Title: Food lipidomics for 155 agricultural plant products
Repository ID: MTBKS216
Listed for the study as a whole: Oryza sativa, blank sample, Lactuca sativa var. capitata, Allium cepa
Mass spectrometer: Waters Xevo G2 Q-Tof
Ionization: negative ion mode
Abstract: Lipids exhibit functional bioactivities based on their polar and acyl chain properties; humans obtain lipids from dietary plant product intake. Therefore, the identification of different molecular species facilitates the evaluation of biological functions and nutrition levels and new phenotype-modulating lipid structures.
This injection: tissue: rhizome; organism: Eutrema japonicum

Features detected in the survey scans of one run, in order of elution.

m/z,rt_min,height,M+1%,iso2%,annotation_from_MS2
109.039,0.05,7.5e2,-,-,
221.845,0.09,7.1e2,-,-,
187.861,0.12,6.4e2,-,-,
199.802,0.19,6.8e2,-,-,
221.841,0.21,6.6e2,-,-,
358.027,0.22,8.7e3,-,-,
404.106,0.23,3.9e3,17,-,
379.084,0.23,9.0e2,-,-,
341.109,0.25,4.4e4,15,4,
387.115,0.25,4.6e3,13,-,
101.024,0.25,1.6e3,-,-,
360.024,0.25,9.5e2,-,-,
409.098,0.25,6.9e2,-,-,
425.075,0.25,6.4e2,-,-,
503.158,0.25,6.1e2,-,-,
179.057,0.26,3.8e3,-,-,
180.066,0.26,2.4e3,-,-,
113.024,0.26,1.5e3,-,-,
143.035,0.26,1.2e3,-,-,
203.082,0.26,1.2e3,-,-,
161.047,0.26,1.1e3,-,-,
173.010,0.28,1.2e4,-,-,
142.999,0.28,7.5e3,-,-,
112.989,0.28,3.8e3,-,-,
130.087,0.28,1.4e3,-,-,
175.025,0.28,1.2e3,-,-,
129.019,0.28,1.1e3,-,-,
460.167,0.30,1.6e3,-,-,
160.041,0.30,6.1e2,-,-,
117.019,0.32,1.0e3,-,-,
377.086,0.33,2.6e3,-,-,
180.840,0.35,8.5e2,-,-,
176.844,0.36,1.3e3,-,-,
178.976,0.37,7.1e2,-,-,
210.949,0.37,7.5e2,-,-,
178.843,0.38,2.0e3,-,-,
219.847,0.38,1.0e3,-,-,
221.843,0.38,6.4e2,-,-,
187.865,0.39,6.9e2,-,-,
182.921,0.40,1.7e3,-,-,
178.980,0.40,9.4e2,-,-,
132.867,0.40,7.8e2,-,-,
206.972,0.41,9.0e2,-,-,
190.926,0.41,6.8e2,-,-,
178.976,0.43,6.2e2,-,-,
221.842,0.47,7.8e2,-,-,
176.839,0.51,6.8e2,-,-,
197.811,0.52,6.1e2,-,-,
219.846,0.53,1.0e3,-,-,
221.842,0.55,9.1e2,-,-,
197.808,0.55,8.9e2,-,-,
219.844,0.58,1.0e3,-,-,
180.838,0.64,8.3e2,-,-,
219.848,0.68,1.1e3,-,-,
322.717,0.70,8.0e2,-,-,
195.812,0.72,7.4e2,-,-,
180.840,0.73,7.2e2,-,-,
221.843,0.75,7.7e2,-,-,
178.842,0.76,1.6e3,-,-,
322.718,0.82,6.9e2,-,-,
221.840,0.84,1.1e3,-,-,
100.934,0.89,8.0e2,-,-,
219.846,0.92,1.1e3,-,-,
180.840,0.93,6.4e2,-,-,
221.844,0.96,7.0e2,-,-,
221.842,1.00,7.4e2,-,-,
195.808,1.07,8.8e2,-,-,
176.843,1.11,1.1e3,-,-,
180.840,1.15,6.8e2,-,-,
195.806,1.20,9.8e2,-,-,
221.843,1.22,1.0e3,-,-,
219.847,1.23,1.2e3,-,-,
180.841,1.23,1.0e3,-,-,
219.845,1.35,1.1e3,-,-,
178.844,1.40,1.3e3,-,-,
176.846,1.44,9.9e2,-,-,
100.933,1.45,1.0e3,-,-,
180.840,1.47,7.4e2,-,-,
219.848,1.48,1.0e3,-,-,
176.844,1.50,9.8e2,-,-,
180.841,1.53,6.8e2,-,-,
219.846,1.56,1.2e3,-,-,
176.845,1.57,7.2e2,-,-,
176.843,1.69,1.1e3,-,-,
221.843,1.70,9.7e2,-,-,
178.842,1.75,1.7e3,-,-,
485.285,1.81,8.2e3,38,6,
197.808,1.81,7.9e2,-,-,
180.840,1.83,8.2e2,-,-,
221.843,1.88,6.1e2,-,-,
221.845,1.90,7.4e2,-,-,
100.933,1.91,7.7e2,-,-,
219.846,1.92,1.1e3,-,-,
221.842,1.95,9.0e2,-,-,
176.842,1.96,1.3e3,-,-,
178.843,1.97,2.1e3,-,-,
180.842,2.00,7.2e2,-,-,
322.718,2.01,6.4e2,-,-,
195.811,2.02,6.8e2,-,-,
478.293,2.04,6.8e2,34,-,
100.934,2.05,9.3e2,-,-,
180.841,2.07,6.8e2,-,-,
221.846,2.11,9.9e2,-,-,
180.844,2.12,7.1e2,-,-,
255.825,2.13,8.5e2,-,-,
100.936,2.13,9.1e2,-,-,
610.375,2.17,9.8e3,33,-,
627.360,2.17,9.2e2,-,-,
493.295,2.18,3.5e3,26,6,
550.353,2.18,1.3e3,-,-,
612.375,2.20,8.8e2,-,-,
550.359,2.20,9.7e2,-,-,
176.845,2.22,1.1e3,-,-,
195.813,2.25,6.6e2,-,-,
158.978,2.26,7.0e2,-,-,
100.935,2.28,8.7e2,-,-,
180.843,2.29,7.7e2,-,-,
100.937,2.29,7.3e2,-,-,
195.816,2.30,6.6e2,-,-,
221.842,2.31,8.5e2,-,-,
178.843,2.35,1.6e3,-,-,
158.977,2.36,7.1e2,-,-,
221.846,2.37,7.8e2,-,-,
219.849,2.38,8.8e2,-,-,
219.846,2.40,1.2e3,-,-,
221.845,2.49,6.5e2,-,-,
195.812,2.52,8.7e2,-,-,
180.840,2.53,7.4e2,-,-,
178.845,2.55,1.4e3,-,-,
219.846,2.55,9.5e2,-,-,
178.843,2.57,1.7e3,-,-,
729.438,2.60,7.4e2,-,-,
221.843,2.62,6.6e2,-,-,
180.842,2.65,1.2e3,-,-,
221.846,2.66,6.0e2,-,-,
279.229,2.67,7.3e2,21,-,
195.811,2.70,5.9e2,-,-,
197.810,2.76,7.6e2,-,-,
180.839,2.76,6.6e2,-,-,
158.977,2.77,6.1e2,-,-,
221.842,2.79,9.6e2,-,-,
760.487,2.80,6.5e2,62,-,
158.979,2.80,6.3e2,-,-,
180.841,2.83,7.9e2,-,-,
158.975,2.83,7.5e2,-,-,
176.840,2.87,6.9e2,-,-,
176.844,2.88,1.2e3,-,-,
178.843,2.89,1.6e3,-,-,
255.236,2.90,1.2e3,-,-,
221.843,2.90,1.1e3,-,-,
100.934,2.90,1.8e3,-,-,
199.803,2.92,7.3e2,-,-,
197.808,2.93,6.8e2,-,-,
255.825,2.95,7.3e2,-,-,
281.247,2.98,6.6e2,-,-,
109.041,2.99,6.8e2,-,-,
158.976,3.00,7.9e2,-,-,
858.557,3.01,7.5e2,-,-,
195.812,3.03,6.8e2,-,-,
144.879,3.04,6.8e2,-,-,
221.840,3.07,6.3e2,-,-,
858.545,3.09,9.3e2,62,-,
199.805,3.11,7.9e2,-,-,
734.476,3.14,8.9e3,41,13,
832.436,3.15,6.5e2,-,-,
619.422,3.18,1.7e3,40,-,
109.042,3.18,6.5e2,-,-,
158.976,3.20,1.0e3,-,-,
100.935,3.21,1.7e3,-,-,
837.488,3.21,1.4e3,-,-,
837.478,3.21,1.4e3,-,-,
710.476,3.22,1.1e3,66,24,
180.840,3.22,7.8e2,-,-,
853.486,3.23,3.4e3,65,-,
834.549,3.23,2.9e3,46,-,
838.480,3.24,1.0e3,54,-,
607.421,3.26,8.9e3,39,7,
597.392,3.26,2.1e3,31,43,
219.848,3.28,7.2e2,-,-,
860.568,3.29,7.6e2,-,-,
619.421,3.30,2.9e3,34,-,
829.487,3.31,1.6e3,-,-,
736.491,3.32,1.1e4,48,17,C41H72NO8P [M-H]-
836.417,3.32,8.3e2,41,-,
765.473,3.33,1.4e3,-,-,
836.407,3.33,6.4e2,-,-,
715.451,3.34,9.1e2,-,-,
830.496,3.34,7.2e2,59,-,
284.269,3.34,6.7e2,-,-,
283.266,3.35,1.2e3,-,-,
662.477,3.36,4.1e3,48,-,
727.454,3.37,2.4e3,47,16,
839.501,3.38,1.4e3,-,-,
621.437,3.40,2.0e4,39,11,
611.407,3.40,4.3e3,33,47,
817.476,3.40,9.7e2,-,-,
712.496,3.40,6.3e2,-,-,
635.447,3.40,6.1e2,-,-,
855.500,3.41,2.9e3,-,-,
741.473,3.41,2.3e3,-,-,
613.416,3.41,1.4e3,-,-,
100.933,3.42,1.2e3,-,-,
679.441,3.43,6.2e2,-,-,
805.485,3.44,1.0e3,-,-,
176.844,3.45,1.2e3,-,-,
806.498,3.46,6.7e2,-,-,
664.491,3.47,1.2e3,34,-,
738.506,3.48,4.9e3,30,-,
729.470,3.48,1.5e3,31,-,
705.451,3.49,3.1e4,45,13,*OCC(COP(=O)(O)OC)O* with * = 2 chains; 36:6 in total; C40H67O8P [M-H]-
805.379,3.49,1.5e3,50,-,
803.427,3.49,8.9e2,-,-,
1412.910,3.49,6.1e2,-,-,
706.453,3.50,1.4e4,28,9,
781.473,3.50,8.9e2,-,-,
1452.947,3.50,6.6e2,-,-,
981.579,3.52,2.8e4,67,21,
791.497,3.52,1.3e4,54,15,
815.499,3.52,4.4e3,-,-,
935.573,3.52,3.6e3,-,-,
808.492,3.52,2.4e3,24,-,
667.433,3.52,6.7e2,-,-,
796.522,3.52,6.2e2,71,-,
831.502,3.54,7.6e4,48,13,PI 34:3; C43H77O13P [M-H]-
857.520,3.58,4.2e3,43,-,
812.512,3.58,6.0e2,-,-,
822.529,3.60,6.2e4,49,14,PC 36:6; C44H76NO8P [M+HCOO]-
1600.064,3.60,1.3e3,-,-,
836.546,3.60,1.2e3,-,-,
784.518,3.60,7.7e2,47,-,
1512.002,3.62,2.5e3,71,-,
807.503,3.62,2.1e3,-,-,
734.477,3.64,4.8e4,44,12,PE 36:6; C41H70NO8P [M-H]-
743.488,3.64,4.2e4,41,8,PG 34:3; C40H73O10P [M-H]-
782.493,3.66,1.1e3,-,-,
696.460,3.66,1.1e3,-,-,
707.466,3.68,2.0e4,45,11,C40H68O8P-
817.521,3.68,1.8e3,60,-,
730.551,3.68,1.6e3,-,-,
776.557,3.68,1.4e3,-,-,
722.467,3.68,6.7e2,-,-,
833.520,3.72,4.5e4,51,16,PI 34:2; C43H79O13P [M-H]-
983.598,3.72,1.3e4,55,20,
798.531,3.72,6.5e3,44,-,
710.478,3.74,5.7e3,-,-,
695.466,3.76,1.1e3,-,-,
819.528,3.78,7.5e4,55,17,
836.518,3.78,5.3e3,36,-,
809.498,3.78,2.9e3,54,-,
773.521,3.78,2.3e3,41,-,
277.218,3.78,9.9e2,-,-,
158.975,3.78,8.5e2,-,-,
824.546,3.79,3.0e4,53,19,PC 36:5; C44H78NO8P [M+HCOO]-
1520.032,3.79,1.3e3,-,-,
764.523,3.79,1.0e3,43,-,
736.495,3.82,4.1e4,47,-,PE 36:5; C41H72NO8P [M-H]-
745.505,3.82,1.6e4,40,-,PG 34:2; C40H75O10P [M-H]-
1459.002,3.82,2.2e3,58,16,
739.502,3.82,8.6e2,-,-,
1429.974,3.82,7.4e2,-,-,
683.468,3.84,4.8e4,43,12,*OCC(COP(=O)(O)OC)O* with * = 2 chains; 34:3 in total; C38H69O8P [M-H]-
859.538,3.84,2.3e3,30,-,
709.484,3.88,3.1e4,48,9,C40H70O8P-
959.598,3.88,6.2e3,51,-,
812.535,3.88,1.6e3,-,-,
771.513,3.88,6.8e2,-,-,
985.615,3.91,2.8e4,58,18,
835.537,3.91,3.7e3,-,-,
724.499,3.91,1.5e3,-,-,
801.549,3.93,1.9e4,47,-,
659.468,3.93,2.1e3,-,-,
800.548,3.95,6.0e4,48,15,PC 34:3; C42H78NO8P [M+HCOO]-
722.509,3.95,2.1e3,-,-,
814.560,3.95,1.3e3,33,-,
740.529,3.97,2.9e3,-,-,
1468.059,3.97,1.4e3,-,-,
1583.108,3.97,1.1e3,-,-,
1470.051,3.97,7.8e2,-,-,
712.495,3.99,4.4e4,44,12,PE 34:3; C39H72NO8P [M-H]-
1494.063,3.99,1.4e3,-,-,
1426.999,3.99,7.7e2,-,-,
1582.113,3.99,6.5e2,-,-,
826.564,4.02,4.1e4,52,15,
685.485,4.02,1.7e4,37,11,C38H70O8P-
747.523,4.02,1.6e4,39,-,PG 34:1; C40H77O10P [M-H]-
741.518,4.02,1.7e3,-,-,
766.543,4.02,1.3e3,49,-,
788.529,4.02,6.8e2,-,-,
738.511,4.06,5.4e4,48,-,PE 36:4; C41H74NO8P [M-H]-
1520.078,4.06,1.8e3,-,-,
1478.035,4.06,1.7e3,-,-,
711.502,4.09,6.8e3,-,-,
961.612,4.09,4.7e3,-,-,
688.494,4.11,3.3e3,-,-,
776.550,4.11,3.2e3,42,-,
987.634,4.14,6.7e3,30,26,
180.840,4.14,7.3e2,-,-,
100.933,4.14,6.0e2,-,-,
691.435,4.15,7.4e2,-,-,
994.665,4.15,7.0e2,-,-,
797.549,4.16,2.7e3,38,-,
814.550,4.16,2.3e3,-,-,
726.509,4.16,1.2e3,56,-,
759.578,4.18,7.5e2,-,-,
802.565,4.19,1.7e4,45,13,
1472.061,4.19,9.4e2,81,-,
1430.029,4.19,6.9e2,-,-,
714.513,4.20,2.7e4,39,10,PE 34:2; C39H74NO8P [M-H]-
840.562,4.20,3.0e3,-,-,
699.489,4.20,6.2e2,-,-,
823.562,4.22,1.3e4,52,11,
813.535,4.22,2.3e3,-,-,
937.545,4.22,7.4e2,-,-,
752.519,4.22,7.3e2,-,-,
740.527,4.27,2.4e4,45,11,PE 36:3; C41H76NO8P [M-H]-
829.583,4.27,7.2e3,-,-,
687.504,4.27,2.7e3,45,-,
963.632,4.30,2.3e3,52,-,
813.546,4.30,8.7e2,-,-,
1498.099,4.30,7.7e2,-,-,
1524.120,4.30,6.7e2,-,-,
176.843,4.31,1.1e3,-,-,
818.546,4.31,7.6e2,-,-,
180.838,4.31,6.9e2,-,-,
746.572,4.33,3.4e3,55,-,
772.589,4.34,3.7e4,49,13,
1546.186,4.34,6.1e3,113,51,
872.515,4.34,3.3e3,-,-,
1556.160,4.34,1.6e3,66,-,
874.513,4.34,8.6e2,-,-,
1515.111,4.36,7.6e2,-,-,
812.554,4.36,7.4e2,-,-,
828.580,4.40,1.4e4,-,-,
713.516,4.41,1.7e3,-,-,
728.530,4.41,9.2e2,-,-,
768.556,4.41,6.1e2,-,-,
695.464,4.44,1.8e3,-,-,
989.643,4.45,2.8e3,49,23,
411.386,4.45,7.1e2,-,-,
816.571,4.45,1.2e3,-,-,
854.603,4.46,6.2e2,-,-,
825.575,4.47,2.8e3,-,-,
716.528,4.47,2.0e3,51,-,
951.517,4.49,7.0e3,81,46,
805.582,4.49,9.3e2,-,-,
756.592,4.49,9.2e2,43,-,
991.526,4.49,8.4e2,-,-,
774.603,4.49,2.6e3,49,-,
109.040,4.49,6.5e2,-,-,
854.588,4.50,7.4e2,-,-,
804.578,4.51,2.3e3,-,-,
806.570,4.51,6.9e2,-,-,
786.602,4.54,2.3e4,56,14,
760.586,4.54,4.3e3,46,-,
886.529,4.54,1.7e3,42,28,
800.538,4.54,6.9e2,-,-,
1548.194,4.55,9.7e2,-,-,
827.559,4.55,6.1e2,-,-,
852.572,4.55,6.1e2,-,-,
1574.206,4.55,1.6e3,120,57,
884.570,4.55,6.1e2,-,-,
829.579,4.56,1.2e3,-,-,
739.525,4.56,8.0e2,-,-,
922.635,4.59,7.7e2,-,-,
671.459,4.60,7.9e2,-,-,
742.538,4.62,5.9e3,48,15,
691.432,4.62,8.7e2,47,-,
109.041,4.62,6.8e2,-,-,
965.644,4.63,1.3e3,59,44,
889.645,4.63,7.1e2,-,-,
872.649,4.63,1.9e3,60,24,
693.447,4.63,1.2e3,48,-,
826.638,4.63,9.0e2,46,-,
827.631,4.64,1.1e3,-,-,
802.571,4.65,6.6e2,-,-,
864.621,4.65,6.6e2,-,-,
830.590,4.65,5.6e3,49,17,
889.636,4.65,9.8e2,43,-,
862.618,4.65,9.6e2,-,-,
872.636,4.65,1.9e3,-,-,
695.472,4.66,1.8e3,57,42,
671.466,4.66,1.1e3,-,-,
847.577,4.66,7.0e2,-,-,
820.558,4.67,7.2e2,34,-,
691.433,4.67,6.2e2,-,-,
581.526,4.67,2.0e3,39,-,
669.451,4.67,1.4e3,-,-,
598.515,4.67,9.6e2,-,-,
848.581,4.67,6.5e2,-,-,
788.615,4.68,2.5e3,56,-,
762.603,4.68,6.3e2,-,-,
802.557,4.69,6.8e2,-,-,
770.603,4.69,9.4e2,-,-,
774.600,4.74,2.7e4,51,14,
800.615,4.74,8.2e3,49,20,
1550.200,4.74,3.4e3,-,-,
1552.211,4.74,2.3e3,-,-,
874.530,4.74,1.8e3,53,31,
1577.217,4.74,1.6e3,81,24,
952.506,4.74,1.0e3,64,31,
